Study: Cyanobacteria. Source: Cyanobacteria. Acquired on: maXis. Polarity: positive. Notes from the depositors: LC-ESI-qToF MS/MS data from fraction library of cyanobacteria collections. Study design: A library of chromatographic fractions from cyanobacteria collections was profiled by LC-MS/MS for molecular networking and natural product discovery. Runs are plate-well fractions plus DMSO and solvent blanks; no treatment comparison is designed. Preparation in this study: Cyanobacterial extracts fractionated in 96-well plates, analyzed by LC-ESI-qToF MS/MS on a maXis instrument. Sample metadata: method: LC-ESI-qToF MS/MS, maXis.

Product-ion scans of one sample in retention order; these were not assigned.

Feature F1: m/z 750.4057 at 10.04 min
m/z|abundance
748.595|14
748.474|9
747.845|19
746.850|12
746.493|9
712.379|24
711.380|72
710.377|48
709.379|100
693.357|12
481.539|9
447.157|9
346.865|9
336.951|9
260.885|9
227.233|8
226.957|10
158.964|17

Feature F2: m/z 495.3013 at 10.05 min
m/z|abundance
495.298|100
493.548|4
493.299|2
492.553|3
453.788|2
400.277|1
362.923|1
358.009|2
337.118|2
331.094|2
294.937|2
290.793|1
286.317|2
270.313|3
226.951|12
188.098|2
158.965|1
134.089|2

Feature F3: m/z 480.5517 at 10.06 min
m/z|abundance
480.548|100
478.535|5
478.242|3
458.157|3
442.313|3
431.786|4
415.284|3
413.260|3
412.345|3
393.300|3
381.303|3
276.174|3
270.315|5
244.285|3
229.268|3
228.269|4
189.016|2
87.123|3

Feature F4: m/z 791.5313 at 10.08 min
m/z|abundance
791.523|100
778.403|3
721.469|3
655.819|3
586.876|3
538.570|3
524.816|3
508.546|3
384.832|3
362.929|4
321.234|3
320.863|3
317.205|3
315.110|5
283.153|3
243.937|3
226.951|3
109.094|3

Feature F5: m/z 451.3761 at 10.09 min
m/z|abundance
451.375|100
449.282|8
449.229|7
449.191|5
419.248|8
413.262|22
385.137|5
323.811|6
313.174|5
256.260|6
135.117|7
134.994|5

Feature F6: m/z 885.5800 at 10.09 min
m/z|abundance
885.578|13
815.503|15
719.774|9
497.301|15
496.302|28
495.296|100
494.570|15
492.560|14
491.962|8
414.268|17
413.264|51
411.464|17
410.469|12
353.815|9
246.942|10
242.918|9
226.949|12
189.013|10

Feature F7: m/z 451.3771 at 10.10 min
m/z|abundance
451.376|100
449.286|4
448.753|7
448.293|5
419.753|4
414.258|4
413.266|17
393.213|4
248.860|6
232.134|5
216.935|5
199.096|5

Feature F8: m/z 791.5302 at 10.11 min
m/z|abundance
791.527|100
788.453|8
788.051|7
715.541|7
709.548|7
709.018|7
592.817|10
452.403|7
452.373|11
451.370|11
362.936|24
295.079|7
292.888|7
265.970|7
250.187|8
244.979|8
229.120|7
226.949|12

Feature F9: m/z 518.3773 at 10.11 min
m/z|abundance
518.378|21
488.327|19
485.784|18
473.312|56
453.212|23
452.379|30
451.372|100
435.118|19
362.189|22
361.194|20
334.904|22
270.307|30
249.064|23
243.943|31
236.239|19
173.033|25
158.969|19
121.062|25

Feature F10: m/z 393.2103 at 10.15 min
m/z|abundance
393.207|100
391.196|7
391.121|8
375.157|8
359.288|10
356.231|8
328.842|10
325.052|9
275.160|9
223.141|7
161.971|8
149.023|16
97.006|12

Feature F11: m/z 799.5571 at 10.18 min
m/z|abundance
799.555|100
600.375|13
585.354|17
571.343|14
557.329|24
485.305|12
414.255|15
397.247|13
373.180|15
354.239|16
353.223|19
320.861|14
285.127|14
265.961|13
265.141|14
237.149|18
226.947|19
158.961|17

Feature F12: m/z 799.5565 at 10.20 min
m/z|abundance
799.551|100
781.533|10
571.341|16
557.328|28
529.312|11
501.285|12
485.314|11
445.209|12
429.236|12
373.173|10
353.225|18
329.160|12
320.860|12
301.128|13
283.151|12
257.092|10
241.103|15
226.949|12

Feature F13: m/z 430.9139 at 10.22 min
m/z|abundance
429.317|23
429.170|12
428.387|6
415.245|6
397.242|6
365.113|6
317.161|5
312.302|6
311.279|5
305.106|6
261.128|7
227.954|11
226.951|100
158.962|18
156.101|5
133.080|5
129.985|7
46.000|6

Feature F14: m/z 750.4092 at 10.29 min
m/z|abundance
750.402|6
747.851|3
746.852|7
717.349|3
713.404|8
712.384|16
711.379|35
710.382|47
709.382|100
694.358|4
693.356|7
474.937|4
362.926|4
311.135|3

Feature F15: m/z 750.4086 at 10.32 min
m/z|abundance
750.401|6
747.851|4
747.500|3
746.853|3
713.387|5
712.383|19
711.490|4
711.379|49
710.384|32
709.380|100
362.929|4
226.952|5

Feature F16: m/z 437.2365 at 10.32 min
m/z|abundance
437.235|100
435.306|6
434.289|7
320.867|7
308.843|6
301.174|9
287.127|9
284.292|7
252.876|11
234.908|7
226.259|7
215.061|7
187.051|7
65.989|7

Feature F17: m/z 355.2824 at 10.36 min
m/z|abundance
355.283|100
353.265|8
353.196|4
352.366|4
315.302|4
314.191|4
220.867|4
213.043|5
207.023|4
187.057|4
126.091|5
116.103|4

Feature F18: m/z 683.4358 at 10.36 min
m/z|abundance
683.434|100
615.329|7
613.602|8
598.351|10
597.334|7
554.202|7
455.907|8
407.173|8
386.295|7
362.953|7
353.869|7
347.124|8
305.091|9
295.196|7
265.961|15
247.084|8
227.125|8
226.950|7

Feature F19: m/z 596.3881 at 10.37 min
m/z|abundance
596.385|100
594.632|31
587.403|27
525.279|23
506.576|25
471.386|25
464.155|23
430.911|23
427.217|22
375.219|22
362.926|67
311.230|23
266.972|22
226.951|25
202.073|24
189.101|29
148.990|24
105.062|23

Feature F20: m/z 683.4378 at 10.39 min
m/z|abundance
683.431|100
681.385|16
614.354|12
613.339|14
566.910|7
531.499|8
476.955|7
441.288|7
385.243|7
362.919|6
345.128|7
328.236|7
325.052|8
310.921|7
276.929|6
273.255|8
265.157|7
219.171|8

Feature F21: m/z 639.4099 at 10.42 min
m/z|abundance
639.402|100
595.339|8
578.004|6
573.835|6
569.333|7
569.312|6
336.939|6
329.285|6
311.284|8
283.260|6
242.862|6
238.914|6
229.078|7
228.196|5
226.952|13
158.965|6
146.086|8
136.113|8

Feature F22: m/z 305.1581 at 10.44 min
m/z|abundance
305.157|100
303.144|7
303.105|13
292.926|6
266.286|6
260.890|6
257.187|6
238.899|5
202.132|8

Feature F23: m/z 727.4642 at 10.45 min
m/z|abundance
727.459|100
725.536|11
725.442|12
723.516|11
722.544|8
694.421|8
641.355|8
610.810|8
591.499|8
524.856|9
458.850|8
442.869|8
434.886|8
420.876|10
339.187|9
252.872|8
226.949|22
139.114|8

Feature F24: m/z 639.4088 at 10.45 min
m/z|abundance
639.408|100
637.575|7
621.342|8
620.340|9
592.038|8
582.666|9
576.686|7
569.317|13
568.281|8
438.154|7
371.147|9
362.926|8
283.257|18
268.946|9
226.951|19
161.094|7
150.124|15
107.968|8

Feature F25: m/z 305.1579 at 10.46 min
m/z|abundance
305.157|100
303.300|6
303.158|6
303.100|14
264.153|5
259.135|7
258.987|5
212.236|7
125.132|5

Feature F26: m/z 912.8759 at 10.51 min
m/z|abundance
524.843|8
496.575|8
495.567|55
494.564|100
441.293|12
367.108|12
364.892|8
362.925|7
359.914|10
336.927|7
325.023|8
286.914|8
277.214|8
239.977|7
227.953|8
226.955|18
200.950|13
198.184|8

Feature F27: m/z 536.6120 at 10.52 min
m/z|abundance
536.608|100
533.331|19
481.254|19
468.744|20
458.954|18
437.242|18
434.333|19
393.288|19
304.795|22
268.295|21
265.965|30
226.947|30
220.121|19
186.896|21
184.882|20
158.967|21
122.094|19
120.081|21

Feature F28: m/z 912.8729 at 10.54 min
m/z|abundance
640.920|5
576.030|5
497.572|4
496.569|10
495.668|5
495.566|46
494.563|100
493.079|4
480.541|4
475.217|4
469.913|4
459.184|4
452.221|4
353.905|4
270.983|4
265.951|4
228.952|4
226.950|16

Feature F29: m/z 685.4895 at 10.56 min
m/z|abundance
685.487|100
683.434|12
681.547|1
629.266|1
622.484|1
615.379|1
613.883|1
598.025|1
597.329|1
513.336|1
510.508|1
497.240|1
271.190|1
271.084|1
252.880|1
226.948|1
200.953|1
158.963|2

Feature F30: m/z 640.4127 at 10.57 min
m/z|abundance
640.410|100
638.703|15
637.591|13
636.948|12
604.731|12
571.298|19
569.321|21
513.733|12
441.291|12
432.830|12
430.913|15
401.940|25
311.297|19
284.277|16
283.263|18
227.200|12
226.955|14
163.002|12

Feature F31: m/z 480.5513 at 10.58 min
m/z|abundance
480.550|100
477.809|3
477.269|3
475.102|3
464.518|4
442.301|12
441.351|4
441.298|31
341.243|3
284.332|3
273.095|3
270.320|3
256.302|5
251.127|3
241.154|3
226.947|3
210.116|3
188.098|3

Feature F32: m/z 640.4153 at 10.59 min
m/z|abundance
640.411|100
580.134|18
569.313|18
561.032|15
505.284|18
442.872|16
376.895|14
365.133|15
331.164|15
315.200|16
285.272|17
283.264|20
283.111|18
255.234|17
229.143|18
216.921|16
129.036|17
122.098|16

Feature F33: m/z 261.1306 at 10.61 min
m/z|abundance
261.130|100
259.281|3
259.208|3
259.160|4
259.112|14
259.078|7
227.825|4

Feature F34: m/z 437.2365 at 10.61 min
m/z|abundance
437.235|100
435.241|15
435.156|6
406.218|7
386.205|6
372.166|7
363.166|6
323.895|6
320.867|8
315.160|11
312.306|8
307.146|6
300.989|9
299.183|8
265.958|6
252.868|7
242.281|6
227.194|7

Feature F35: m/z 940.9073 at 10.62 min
m/z|abundance
811.836|7
809.867|8
625.880|6
525.591|13
524.595|11
523.601|29
522.596|100
521.566|6
521.488|6
515.205|7
456.843|7
441.298|15
430.908|10
400.004|7
349.941|6
309.971|7
226.950|17
158.964|17

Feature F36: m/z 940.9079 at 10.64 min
m/z|abundance
936.561|7
887.527|8
853.366|7
799.419|7
770.859|9
605.931|7
524.586|13
523.597|45
522.596|100
521.581|10
498.898|7
441.302|14
427.283|8
327.934|7
323.891|7
291.226|6
226.951|14
158.964|12

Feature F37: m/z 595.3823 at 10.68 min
m/z|abundance
595.382|100
592.881|9
592.505|10
592.397|9
525.292|23
438.233|10
389.853|11
389.151|9
388.852|14
325.925|11
316.190|10
294.928|8
264.940|9
254.281|9
226.947|16
217.097|10
184.910|10
184.888|10

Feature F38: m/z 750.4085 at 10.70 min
m/z|abundance
712.383|17
711.380|44
710.382|41
709.381|100
693.351|3

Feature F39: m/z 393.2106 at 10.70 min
m/z|abundance
393.208|100
391.665|5
391.373|11
391.310|3
391.189|21
368.094|5
366.229|6
362.192|7
327.203|4
268.239|7
258.040|6
253.188|4
226.951|6
169.082|7
167.030|6
158.960|6

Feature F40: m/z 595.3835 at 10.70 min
m/z|abundance
595.380|100
593.383|11
562.825|10
525.286|12
523.169|11
509.273|18
413.212|10
405.160|10
388.841|16
362.932|19
320.865|20
226.951|34
189.085|10
186.886|10
185.891|11
173.078|18
158.977|11
155.059|10

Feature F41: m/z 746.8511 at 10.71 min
m/z|abundance
746.843|4
711.383|14
710.386|39
709.381|100
693.347|6

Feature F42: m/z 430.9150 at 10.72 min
m/z|abundance
429.323|11
429.282|15
429.246|11
429.171|14
428.737|8
415.260|15
393.305|7
365.118|7
360.176|7
349.298|7
320.856|13
318.864|7
293.209|7
252.875|16
227.951|9
226.950|100
177.114|9
158.964|17

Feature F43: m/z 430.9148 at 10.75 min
m/z|abundance
429.313|14
429.212|6
429.180|6
428.275|7
416.249|11
397.747|6
397.247|8
374.271|6
362.923|6
311.296|8
257.111|6
228.953|9
227.954|6
226.952|100
159.963|6
158.965|19
120.981|6
119.089|7

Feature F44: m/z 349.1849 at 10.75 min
m/z|abundance
349.183|100
347.259|4
347.147|10
335.944|6
333.224|6
283.225|6
280.692|6
221.850|5
162.905|4
160.133|5
158.969|4
128.954|6

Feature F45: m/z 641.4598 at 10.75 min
m/z|abundance
641.455|30
639.483|7
639.405|100
638.454|8
623.677|6
570.318|8
559.289|6
557.264|7
550.373|6
529.722|6
523.456|6
498.920|6
436.844|5
369.964|5
265.991|7
226.098|5
158.962|5
150.127|6

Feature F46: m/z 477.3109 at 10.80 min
m/z|abundance
477.307|85
475.284|41
474.491|42
474.314|53
459.278|72
441.251|40
419.957|41
417.270|47
372.936|50
366.815|40
361.880|44
325.067|42
299.079|51
270.971|100
256.303|42
256.262|51
141.166|43
107.969|40

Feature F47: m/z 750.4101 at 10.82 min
m/z|abundance
713.386|4
712.382|20
711.379|54
710.383|48
709.380|100
695.346|3
693.347|5

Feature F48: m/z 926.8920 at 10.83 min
m/z|abundance
923.537|7
828.518|7
680.285|8
541.244|8
511.558|10
510.563|10
508.581|10
496.573|17
495.566|40
494.564|100
481.072|7
430.925|11
320.861|7
318.864|7
287.147|8
226.950|19
193.118|7
158.964|11

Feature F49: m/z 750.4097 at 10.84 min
m/z|abundance
713.385|3
712.382|18
711.382|61
710.385|40
709.382|100
693.351|4

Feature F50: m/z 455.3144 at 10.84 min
m/z|abundance
455.313|100
453.797|7
453.253|12
436.476|12
413.269|5
403.315|6
390.858|7
388.854|8
352.273|6
329.177|5
316.159|7
315.158|10
310.329|6
259.285|6
254.284|12
249.908|5
226.245|11
212.239|6

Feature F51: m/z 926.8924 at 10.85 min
m/z|abundance
860.539|7
859.537|6
742.846|6
511.557|9
510.552|7
509.585|7
508.583|7
496.573|9
495.572|33
494.563|100
441.298|7
362.922|8
349.019|6
326.217|7
311.294|6
242.916|7
226.953|20
169.010|6

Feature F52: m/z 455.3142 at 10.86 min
m/z|abundance
455.313|100
453.748|3
453.476|4
453.251|4
453.206|5
422.246|4
331.080|3
329.081|3
320.861|5
254.284|5
240.272|3
230.253|3
226.250|3
185.891|3
185.081|3
175.010|5
165.013|3
158.960|3

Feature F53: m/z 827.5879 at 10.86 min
m/z|abundance
827.586|100
655.435|9
628.413|11
627.421|10
614.389|10
599.373|10
586.362|9
585.362|15
494.565|11
441.294|13
381.257|10
374.187|8
373.180|17
329.160|10
325.197|9
312.193|9
285.127|15
226.950|16

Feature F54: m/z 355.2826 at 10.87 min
m/z|abundance
355.281|100
353.261|3
352.859|4
340.354|8
337.152|5
336.241|4
327.192|5
309.110|5
294.813|4
222.117|7
216.915|5
159.059|4

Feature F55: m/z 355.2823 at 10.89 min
m/z|abundance
353.346|100
312.169|57
309.184|65
307.939|68
287.142|92
227.009|95
206.998|68
187.102|62
157.085|84

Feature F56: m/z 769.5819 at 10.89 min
m/z|abundance
767.744|18
766.722|18
699.985|16
636.056|20
635.029|14
631.973|19
631.446|15
597.224|16
567.017|27
500.023|21
499.019|37
431.017|24
402.035|15
363.012|54
266.028|15
227.005|100
159.003|26
68.908|16

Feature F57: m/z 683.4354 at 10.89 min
m/z|abundance
681.721|100
681.559|55
613.490|87
606.155|52
566.990|63
455.380|51
437.252|61
409.407|71
325.267|53
311.365|57
301.245|53
297.347|51
269.027|54
227.002|89
209.098|55
200.188|51
165.127|57
159.000|69

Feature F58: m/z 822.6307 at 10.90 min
m/z|abundance
655.608|83
627.545|100
613.537|56
599.516|48
585.501|88
513.459|55
494.682|50
381.350|47
373.271|52
345.234|66
343.253|50
329.231|75
285.200|55
274.182|47
241.160|58
228.256|56
227.008|92
197.129|52

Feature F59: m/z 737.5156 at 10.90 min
m/z|abundance
735.675|16
734.681|16
733.616|16
537.855|17
516.459|19
494.841|17
494.699|17
470.041|28
441.393|16
431.122|20
431.014|45
363.016|28
321.316|16
319.310|16
227.006|38
220.086|16
215.133|22
159.001|100

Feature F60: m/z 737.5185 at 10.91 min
m/z|abundance
735.868|41
735.805|39
735.033|37
734.184|41
703.208|38
606.194|39
499.143|71
494.812|36
470.149|74
455.527|48
431.120|73
363.104|72
295.078|43
266.090|47
228.065|41
227.059|61
161.096|37
159.041|100
